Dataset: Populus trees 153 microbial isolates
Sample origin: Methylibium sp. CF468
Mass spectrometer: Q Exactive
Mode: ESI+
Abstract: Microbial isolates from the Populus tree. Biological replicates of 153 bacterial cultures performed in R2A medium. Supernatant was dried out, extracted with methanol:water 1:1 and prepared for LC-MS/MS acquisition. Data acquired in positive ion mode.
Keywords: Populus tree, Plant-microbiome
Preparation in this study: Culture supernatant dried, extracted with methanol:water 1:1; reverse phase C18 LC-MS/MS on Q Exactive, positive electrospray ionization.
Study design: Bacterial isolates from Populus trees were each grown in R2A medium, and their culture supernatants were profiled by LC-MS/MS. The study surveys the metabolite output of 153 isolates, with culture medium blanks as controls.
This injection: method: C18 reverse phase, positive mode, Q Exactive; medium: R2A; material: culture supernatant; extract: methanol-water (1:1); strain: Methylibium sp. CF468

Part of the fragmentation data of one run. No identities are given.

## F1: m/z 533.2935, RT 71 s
m=175.119 h=12
m=371.241 h=11
m=395.241 h=12
m=413.251 h=100
m=414.254 h=12
m=497.272 h=4
m=515.283 h=6
m=533.294 h=19

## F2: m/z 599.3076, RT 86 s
m=175.119 h=10
m=372.188 h=5
m=437.251 h=6
m=461.251 h=9
m=479.227 h=12
m=479.262 h=100
m=480.265 h=17
m=563.283 h=15
m=599.307 h=8

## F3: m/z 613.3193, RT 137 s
m=199.119 h=3
m=231.113 h=5
m=245.114 h=3
m=259.108 h=8
m=380.193 h=6
m=390.203 h=9
m=451.267 h=8
m=458.240 h=5
m=475.267 h=4
m=493.278 h=100
m=494.281 h=17
m=577.299 h=6
m=613.320 h=33

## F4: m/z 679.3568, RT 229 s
m=136.076 h=4
m=189.076 h=11
m=229.155 h=100
m=230.159 h=7
m=306.134 h=20
m=324.145 h=7
m=328.223 h=5
m=334.129 h=4
m=352.140 h=26
m=353.143 h=3
m=433.197 h=3

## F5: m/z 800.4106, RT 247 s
m=128.107 h=4
m=136.076 h=8
m=213.160 h=4
m=227.176 h=12
m=233.129 h=5
m=255.171 h=26
m=261.124 h=8
m=263.139 h=100
m=264.143 h=6
m=293.186 h=4
m=311.197 h=28
m=321.181 h=5
m=339.192 h=6
m=426.203 h=28
m=427.206 h=3

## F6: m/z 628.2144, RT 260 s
m=120.081 h=4
m=198.092 h=5
m=214.086 h=4
m=242.082 h=12
m=260.092 h=31
m=306.098 h=100
m=307.101 h=7

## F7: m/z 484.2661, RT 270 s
m=118.086 h=7
m=166.086 h=11
m=167.090 h=6
m=182.118 h=5
m=210.076 h=12
m=211.080 h=6
m=225.139 h=4
m=226.072 h=5
m=226.108 h=59
m=227.111 h=3
m=279.171 h=6
m=280.174 h=11
m=294.170 h=4
m=295.202 h=4
m=323.160 h=4
m=324.164 h=6
m=325.140 h=5
m=338.223 h=5
m=339.192 h=100
m=340.195 h=12
m=367.187 h=4

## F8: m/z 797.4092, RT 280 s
m=195.113 h=3
m=263.139 h=36
m=267.171 h=6
m=295.165 h=7
m=339.156 h=4
m=360.192 h=100
m=361.195 h=12

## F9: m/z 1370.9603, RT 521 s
m=495.267 h=21
m=551.329 h=64
m=552.332 h=8
m=607.341 h=4
m=607.392 h=100
m=608.395 h=10
m=663.455 h=70
m=664.457 h=7
